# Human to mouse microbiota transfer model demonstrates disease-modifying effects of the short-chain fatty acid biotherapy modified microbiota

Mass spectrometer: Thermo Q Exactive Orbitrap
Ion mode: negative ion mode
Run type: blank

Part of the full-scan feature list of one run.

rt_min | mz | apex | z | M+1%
9.51 | 584.796 | 3.5e4 | - | -
9.52 | 372.860 | 7.0e4 | - | -
9.52 | 467.830 | 5.0e4 | - | -
9.52 | 511.810 | 4.3e4 | - | -
9.52 | 410.367 | 3.7e4 | - | -
9.52 | 235.904 | 3.3e4 | - | -
9.54 | 768.729 | 4.5e4 | - | -
9.54 | 292.397 | 4.0e4 | - | -
9.54 | 96.985 | 3.5e4 | - | -
9.55 | 840.697 | 9.3e4 | - | -
9.55 | 673.763 | 3.3e4 | - | -
9.57 | 303.233 | 4.4e4 | - | -
9.57 | 138.056 | 3.8e4 | - | -
9.57 | 325.904 | 3.5e4 | - | -
9.57 | 127.040 | 3.4e4 | - | -
9.58 | 405.846 | 7.8e4 | - | -
9.58 | 1030.636 | 4.3e4 | - | -
9.58 | 100.995 | 4.3e4 | - | -
9.62 | 746.742 | 5.0e4 | - | -
9.62 | 381.870 | 3.8e4 | - | -
9.62 | 155.108 | 3.4e4 | - | -
9.63 | 520.813 | 3.6e4 | - | -
9.65 | 333.882 | 5.5e4 | - | -
9.65 | 841.711 | 4.3e4 | - | -
9.66 | 598.793 | 5.9e4 | - | -
9.66 | 564.792 | 5.3e4 | - | -
9.68 | 100.992 | 5.2e4 | - | -
9.69 | 946.659 | 5.7e4 | - | -
9.69 | 197.045 | 4.0e4 | - | -
9.71 | 248.103 | 7.7e4 | - | -
9.71 | 461.836 | 3.4e4 | - | -
9.73 | 100.978 | 5.5e4 | - | -
9.73 | 406.859 | 4.8e4 | - | -
9.73 | 757.738 | 3.8e4 | - | -
9.74 | 534.818 | 5.3e4 | - | -
9.74 | 481.842 | 4.4e4 | - | -
9.74 | 436.842 | 4.1e4 | - | -
9.74 | 390.871 | 3.8e4 | - | -
9.74 | 567.801 | 3.3e4 | - | -
9.77 | 144.971 | 5.8e4 | - | -
9.77 | 255.901 | 4.2e4 | - | -
9.77 | 537.827 | 3.6e4 | - | -
9.79 | 584.791 | 3.9e4 | - | -
9.79 | 89.033 | 3.8e4 | - | -
9.80 | 821.714 | 3.4e4 | - | -
9.82 | 771.738 | 3.9e4 | - | -
9.82 | 91.028 | 3.9e4 | - | -
9.84 | 164.035 | 1.2e5 | 1 | 18
9.84 | 196.935 | 4.1e4 | - | -
9.84 | 841.705 | 3.9e4 | - | -
9.85 | 606.779 | 1.3e5 | - | -
9.85 | 98.024 | 3.7e4 | - | -
9.85 | 114.901 | 3.6e4 | - | -
9.85 | 279.249 | 3.4e4 | - | -
9.87 | 214.091 | 1.3e5 | - | -
9.87 | 620.782 | 3.8e4 | - | -
9.87 | 707.762 | 3.4e4 | - | -
9.87 | 210.080 | 3.3e4 | - | -
9.88 | 597.955 | 7.2e4 | - | -
9.88 | 491.991 | 5.9e4 | - | -
9.88 | 371.187 | 4.1e4 | - | -
9.88 | 428.859 | 3.4e4 | - | -
9.88 | 130.051 | 3.4e4 | - | -
9.90 | 259.076 | 7.2e4 | - | -
9.90 | 531.983 | 6.5e4 | - | -
9.90 | 304.902 | 4.4e4 | - | -
9.90 | 267.233 | 3.6e4 | - | -
9.90 | 156.075 | 3.4e4 | - | -
9.90 | 419.871 | 3.4e4 | - | -
9.91 | 164.071 | 4.6e4 | - | -
9.91 | 365.374 | 4.3e4 | - | -
9.91 | 119.050 | 3.5e4 | - | -
9.93 | 173.095 | 1.1e5 | - | -
9.93 | 818.708 | 6.2e4 | - | -
9.95 | 690.757 | 5.1e4 | - | -
9.95 | 353.876 | 5.1e4 | - | -
9.95 | 637.947 | 3.9e4 | - | -
9.96 | 109.041 | 7.0e4 | - | -
9.96 | 100.978 | 5.6e4 | - | -
9.96 | 154.947 | 4.5e4 | - | -
9.96 | 135.971 | 4.0e4 | - | -
9.96 | 186.113 | 3.7e4 | - | -
9.96 | 182.923 | 3.3e4 | - | -
9.98 | 368.869 | 6.1e4 | - | -
9.98 | 165.019 | 4.5e4 | - | -
9.98 | 392.854 | 3.9e4 | - | -
9.98 | 187.061 | 3.6e4 | - | -
9.99 | 175.061 | 3.8e4 | - | -
9.99 | 886.718 | 3.6e4 | - | -
9.99 | 169.928 | 3.4e4 | - | -
10.01 | 100.997 | 6.3e4 | - | -
10.01 | 970.674 | 3.5e4 | - | -
10.01 | 188.932 | 3.4e4 | - | -
10.02 | 537.287 | 5.0e4 | - | -
10.02 | 390.870 | 3.8e4 | - | -
10.04 | 308.883 | 4.7e4 | - | -
10.04 | 219.105 | 4.2e4 | - | -
10.04 | 481.843 | 4.0e4 | - | -
10.04 | 504.858 | 3.9e4 | - | -
10.04 | 420.865 | 3.5e4 | - | -
10.06 | 167.931 | 9.9e4 | - | -
10.06 | 361.866 | 6.9e4 | - | -
10.06 | 447.832 | 5.5e4 | - | -
10.06 | 193.050 | 3.9e4 | - | -
10.06 | 398.861 | 3.7e4 | - | -
10.06 | 659.760 | 3.5e4 | - | -
10.07 | 1030.637 | 4.3e4 | - | -
10.07 | 235.953 | 3.7e4 | - | -
10.07 | 683.813 | 3.4e4 | - | -
10.07 | 299.882 | 3.4e4 | - | -
10.09 | 511.810 | 4.4e4 | - | -
10.09 | 826.725 | 4.0e4 | - | -
10.09 | 573.794 | 3.6e4 | - | -
10.09 | 670.757 | 3.3e4 | - | -
10.10 | 237.091 | 6.6e4 | - | -
10.10 | 620.782 | 5.2e4 | - | -
10.10 | 520.811 | 4.7e4 | - | -
10.10 | 621.805 | 4.3e4 | - | -
10.12 | 791.738 | 5.1e4 | - | -
10.12 | 251.421 | 3.7e4 | - | -
10.12 | 235.904 | 3.3e4 | - | -
10.13 | 568.828 | 6.6e4 | - | -
10.15 | 439.847 | 7.7e4 | - | -
10.15 | 562.797 | 7.5e4 | - | -
10.15 | 333.882 | 6.9e4 | - | -
10.15 | 537.827 | 4.4e4 | - | -
10.15 | 674.780 | 4.3e4 | - | -
10.15 | 724.758 | 4.2e4 | - | -
10.17 | 467.830 | 5.3e4 | - | -
10.17 | 325.904 | 4.0e4 | - | -
10.17 | 637.772 | 4.0e4 | - | -
10.17 | 443.353 | 3.8e4 | - | -
10.18 | 682.766 | 6.6e4 | - | -
10.20 | 771.742 | 6.8e4 | - | -
10.20 | 341.868 | 6.5e4 | - | -
10.20 | 463.350 | 4.3e4 | - | -
10.20 | 110.025 | 3.7e4 | - | -
10.20 | 810.719 | 3.4e4 | - | -
10.21 | 531.810 | 3.9e4 | - | -
10.23 | 133.046 | 8.9e4 | - | -
10.23 | 410.866 | 3.8e4 | - | -
10.23 | 504.858 | 3.3e4 | - | -
10.24 | 462.870 | 7.2e4 | - | -
10.24 | 459.840 | 6.2e4 | - | -
10.24 | 858.699 | 4.8e4 | - | -
10.24 | 813.727 | 3.8e4 | - | -
10.24 | 610.823 | 3.7e4 | - | -
10.26 | 726.745 | 5.0e4 | - | -
10.26 | 874.691 | 4.6e4 | - | -
10.26 | 864.715 | 3.9e4 | - | -
10.26 | 365.374 | 3.8e4 | - | -
10.26 | 641.822 | 3.5e4 | - | -
10.26 | 461.836 | 3.4e4 | - | -
10.28 | 156.031 | 6.6e4 | - | -
10.28 | 674.786 | 5.3e4 | - | -
10.28 | 788.731 | 4.7e4 | - | -
10.28 | 584.792 | 4.4e4 | - | -
10.28 | 218.031 | 3.4e4 | - | -
10.29 | 357.884 | 4.2e4 | - | -
10.29 | 894.693 | 3.6e4 | - | -
10.29 | 373.224 | 3.4e4 | - | -
10.31 | 526.830 | 7.1e4 | - | -
10.31 | 646.778 | 5.2e4 | - | -
10.31 | 368.885 | 4.8e4 | - | -
10.31 | 428.859 | 4.0e4 | - | -
10.31 | 668.764 | 3.7e4 | - | -
10.31 | 947.674 | 3.5e4 | - | -
10.32 | 337.888 | 5.1e4 | - | -
10.34 | 144.971 | 6.7e4 | - | -
10.34 | 673.764 | 4.9e4 | - | -
10.34 | 357.385 | 4.8e4 | - | -
10.34 | 147.030 | 3.6e4 | - | -
10.34 | 292.191 | 3.5e4 | - | -
10.35 | 170.997 | 7.9e4 | - | -
10.35 | 425.843 | 5.6e4 | - | -
10.35 | 106.041 | 3.9e4 | - | -
10.35 | 190.051 | 3.6e4 | - | -
10.35 | 100.998 | 3.6e4 | - | -
10.35 | 886.718 | 3.6e4 | - | -
10.35 | 384.874 | 3.4e4 | - | -
10.35 | 109.040 | 3.4e4 | - | -
10.37 | 96.988 | 8.2e4 | - | -
10.37 | 170.082 | 3.8e4 | - | -
10.37 | 874.696 | 3.7e4 | - | -
10.39 | 707.763 | 4.7e4 | - | -
10.39 | 295.405 | 4.7e4 | - | -
10.39 | 443.853 | 4.1e4 | - | -
10.39 | 785.722 | 3.8e4 | - | -
10.39 | 85.999 | 3.6e4 | - | -
10.40 | 621.811 | 5.1e4 | - | -
10.40 | 643.791 | 4.6e4 | - | -
10.42 | 630.786 | 3.6e4 | - | -
10.42 | 117.036 | 3.4e4 | - | -
10.43 | 418.357 | 4.7e4 | - | -
10.43 | 141.966 | 3.8e4 | - | -
10.43 | 345.885 | 3.6e4 | - | -
10.45 | 483.946 | 5.2e4 | - | -
10.45 | 454.997 | 4.8e4 | - | -
10.45 | 117.055 | 4.0e4 | - | -
10.45 | 100.001 | 3.7e4 | - | -
10.46 | 565.802 | 3.9e4 | - | -
10.46 | 394.946 | 3.6e4 | - | -
10.48 | 222.082 | 4.9e4 | - | -
10.48 | 416.937 | 4.3e4 | - | -
10.48 | 666.924 | 4.2e4 | - | -
10.50 | 659.762 | 5.1e4 | - | -
10.50 | 427.931 | 4.0e4 | - | -
10.50 | 447.929 | 3.8e4 | - | -
10.50 | 600.952 | 3.8e4 | - | -
10.50 | 531.809 | 3.7e4 | - | -
10.50 | 400.895 | 3.6e4 | - | -
10.50 | 292.397 | 3.5e4 | - | -
10.50 | 162.953 | 3.5e4 | - | -
10.51 | 100.996 | 6.1e4 | - | -
10.51 | 136.107 | 5.7e4 | - | -
10.51 | 692.842 | 3.7e4 | - | -
10.53 | 494.989 | 5.6e4 | - | -
10.53 | 858.701 | 4.1e4 | - | -
10.53 | 716.754 | 4.0e4 | - | -
10.54 | 297.198 | 1.0e5 | - | -
10.54 | 252.124 | 4.2e4 | - | -
10.56 | 187.097 | 1.3e5 | - | -
10.56 | 560.960 | 6.8e4 | - | -
10.56 | 137.093 | 4.2e4 | - | -
10.56 | 424.923 | 3.7e4 | - | -
10.56 | 197.045 | 3.6e4 | - | -
10.56 | 719.762 | 3.6e4 | - | -
10.57 | 136.101 | 1.4e5 | - | -
10.59 | 225.796 | 3.5e4 | - | -
10.60 | 100.988 | 1.2e5 | - | -
10.60 | 106.041 | 5.3e4 | - | -
10.60 | 504.858 | 4.8e4 | - | -
10.62 | 924.670 | 8.4e4 | - | -
10.62 | 540.812 | 8.1e4 | - | -
10.65 | 314.124 | 7.6e4 | - | -
10.65 | 712.743 | 7.5e4 | - | -
10.65 | 674.786 | 6.0e4 | - | -
10.65 | 467.829 | 5.7e4 | - | -
10.65 | 567.800 | 5.2e4 | - | -
10.65 | 116.035 | 3.3e4 | - | -
10.67 | 129.019 | 4.8e4 | - | -
10.67 | 141.019 | 3.5e4 | - | -
10.68 | 295.405 | 6.0e4 | - | -
10.68 | 557.841 | 5.2e4 | - | -
10.68 | 724.755 | 5.0e4 | - | -
10.68 | 365.872 | 4.5e4 | - | -
10.68 | 134.973 | 4.4e4 | - | -
10.68 | 630.789 | 3.6e4 | - | -
10.68 | 138.056 | 3.4e4 | - | -
10.68 | 365.375 | 3.3e4 | - | -
10.70 | 410.367 | 5.0e4 | - | -
10.70 | 298.189 | 4.9e4 | - | -
10.70 | 428.859 | 4.8e4 | - | -
10.70 | 320.901 | 4.6e4 | - | -
10.70 | 140.035 | 3.8e4 | - | -
10.71 | 526.835 | 9.1e4 | - | -
10.71 | 353.874 | 6.3e4 | - | -
10.71 | 398.360 | 5.6e4 | 2 | 51
10.71 | 420.874 | 5.2e4 | - | -
10.71 | 325.904 | 3.9e4 | - | -
10.71 | 799.724 | 3.8e4 | - | -
10.71 | 524.321 | 3.6e4 | - | -
10.73 | 683.813 | 4.0e4 | - | -
10.73 | 144.066 | 3.8e4 | - | -
10.75 | 481.842 | 5.5e4 | - | -
10.75 | 564.791 | 5.1e4 | - | -
10.75 | 221.800 | 3.8e4 | - | -
10.75 | 874.694 | 3.8e4 | - | -
10.75 | 679.500 | 3.5e4 | - | -
10.76 | 304.902 | 4.0e4 | - | -
10.76 | 785.726 | 4.0e4 | - | -
10.78 | 96.988 | 1.1e5 | - | -
10.78 | 663.805 | 5.6e4 | - | -
10.78 | 178.815 | 4.7e4 | - | -
10.78 | 916.688 | 4.7e4 | - | -
10.78 | 98.025 | 3.6e4 | - | -
10.78 | 419.869 | 3.6e4 | - | -
10.79 | 368.885 | 4.5e4 | - | -
10.79 | 620.783 | 4.3e4 | - | -
10.79 | 690.756 | 4.2e4 | - | -
10.81 | 726.746 | 5.1e4 | - | -
10.81 | 750.756 | 3.5e4 | - | -
10.81 | 166.964 | 3.5e4 | - | -
10.82 | 300.894 | 5.0e4 | - | -
10.82 | 599.831 | 3.7e4 | - | -
10.82 | 655.286 | 3.4e4 | - | -
10.84 | 674.778 | 5.8e4 | - | -
10.84 | 779.727 | 4.8e4 | - | -
10.84 | 451.846 | 3.4e4 | - | -
10.86 | 719.762 | 3.8e4 | - | -
10.86 | 810.721 | 3.6e4 | - | -
10.86 | 614.800 | 3.6e4 | - | -
10.87 | 813.727 | 5.2e4 | - | -
10.87 | 567.800 | 4.8e4 | - | -
10.87 | 630.833 | 3.4e4 | - | -
10.89 | 462.870 | 7.0e4 | - | -
10.89 | 894.694 | 5.9e4 | - | -
10.89 | 553.796 | 5.2e4 | - | -
10.89 | 826.724 | 5.0e4 | - | -
10.89 | 520.811 | 4.4e4 | - | -
10.89 | 248.927 | 3.7e4 | - | -
10.89 | 463.349 | 3.4e4 | - | -
10.90 | 864.720 | 5.7e4 | - | -
10.90 | 660.794 | 3.3e4 | - | -
10.92 | 830.721 | 5.7e4 | - | -
10.92 | 406.858 | 4.8e4 | - | -
10.92 | 950.682 | 4.8e4 | - | -
10.93 | 702.785 | 5.5e4 | - | -
10.93 | 443.354 | 5.5e4 | - | -
10.93 | 618.803 | 5.3e4 | - | -
10.95 | 250.144 | 4.0e4 | - | -
10.95 | 834.732 | 3.6e4 | - | -
10.95 | 980.661 | 3.3e4 | - | -
10.97 | 587.800 | 9.0e4 | - | -
10.97 | 1030.636 | 5.2e4 | - | -
10.97 | 173.082 | 3.8e4 | - | -
10.97 | 205.160 | 3.3e4 | - | -
10.98 | 345.379 | 5.3e4 | - | -
10.98 | 420.875 | 4.8e4 | - | -
10.98 | 325.904 | 3.7e4 | - | -
10.98 | 443.852 | 3.4e4 | - | -
11.00 | 919.689 | 4.6e4 | - | -
11.00 | 265.147 | 4.0e4 | - | -
11.00 | 225.796 | 3.4e4 | - | -
11.03 | 106.041 | 7.8e4 | - | -
11.03 | 119.035 | 7.4e4 | - | -
11.03 | 568.813 | 7.1e4 | - | -
11.03 | 177.097 | 5.9e4 | - | -
11.03 | 641.822 | 4.6e4 | - | -
11.04 | 221.087 | 8.6e4 | - | -
11.04 | 663.803 | 5.0e4 | - | -
11.04 | 674.779 | 4.8e4 | - | -
11.04 | 384.875 | 3.9e4 | - | -
11.04 | 567.801 | 3.6e4 | - | -
11.06 | 686.277 | 4.7e4 | - | -
11.06 | 447.833 | 4.6e4 | - | -
11.06 | 125.035 | 4.1e4 | - | -
11.08 | 144.971 | 9.8e4 | - | -
11.08 | 100.996 | 7.9e4 | - | -
11.08 | 353.876 | 5.5e4 | - | -
11.08 | 337.888 | 5.2e4 | - | -
11.08 | 512.822 | 4.8e4 | - | -
11.08 | 496.335 | 4.7e4 | - | -
11.09 | 100.996 | 1.0e5 | - | -
11.09 | 111.020 | 4.2e4 | - | -
11.09 | 308.883 | 4.0e4 | - | -
11.09 | 110.025 | 3.9e4 | - | -
11.09 | 400.895 | 3.8e4 | - | -
11.09 | 158.944 | 3.7e4 | - | -
11.09 | 144.995 | 3.4e4 | - | -
11.09 | 127.040 | 3.3e4 | - | -
11.11 | 199.134 | 4.9e4 | - | -
11.11 | 732.744 | 4.3e4 | - | -
11.11 | 251.421 | 4.0e4 | - | -
11.12 | 103.015 | 3.9e4 | - | -
11.12 | 679.760 | 3.9e4 | - | -
11.12 | 267.233 | 3.7e4 | - | -
11.12 | 496.835 | 3.5e4 | - | -
11.14 | 568.827 | 9.4e4 | - | -
11.14 | 598.793 | 8.0e4 | - | -
11.14 | 368.885 | 5.8e4 | - | -
11.14 | 838.710 | 4.4e4 | - | -
11.14 | 732.092 | 4.1e4 | - | -
11.14 | 144.987 | 3.9e4 | - | -
11.14 | 221.800 | 3.4e4 | - | -
11.14 | 116.035 | 3.4e4 | - | -
11.15 | 178.101 | 8.1e4 | - | -
11.15 | 842.714 | 4.6e4 | - | -
11.15 | 855.720 | 4.4e4 | - | -
11.15 | 365.374 | 4.1e4 | - | -
11.15 | 141.019 | 3.9e4 | - | -
11.15 | 154.947 | 3.3e4 | - | -
11.15 | 170.082 | 3.3e4 | - | -
11.17 | 534.821 | 6.0e4 | - | -
11.17 | 972.676 | 5.6e4 | - | -
11.17 | 874.695 | 5.4e4 | - | -
11.17 | 724.762 | 5.3e4 | - | -
11.17 | 752.748 | 4.3e4 | - | -
11.17 | 958.671 | 4.1e4 | - | -
11.17 | 666.279 | 4.1e4 | - | -
11.17 | 919.688 | 3.5e4 | - | -
11.17 | 85.999 | 3.5e4 | - | -
11.18 | 526.833 | 1.2e5 | - | -
11.18 | 640.781 | 7.5e4 | - | -
11.18 | 621.805 | 7.4e4 | - | -
11.18 | 673.764 | 5.3e4 | - | -
11.18 | 702.785 | 3.9e4 | - | -
11.18 | 690.760 | 3.7e4 | - | -
11.18 | 98.024 | 3.4e4 | - | -
11.20 | 799.727 | 7.1e4 | - | -
11.20 | 641.823 | 4.5e4 | - | -
11.20 | 785.723 | 3.8e4 | - | -
11.20 | 463.349 | 3.3e4 | - | -
11.22 | 704.758 | 5.5e4 | - | -
11.22 | 87.045 | 3.4e4 | - | -
11.23 | 100.973 | 8.4e4 | - | -
11.23 | 927.678 | 6.2e4 | - | -
11.23 | 694.806 | 5.2e4 | - | -
11.23 | 863.701 | 4.9e4 | - | -
11.23 | 716.753 | 4.8e4 | - | -
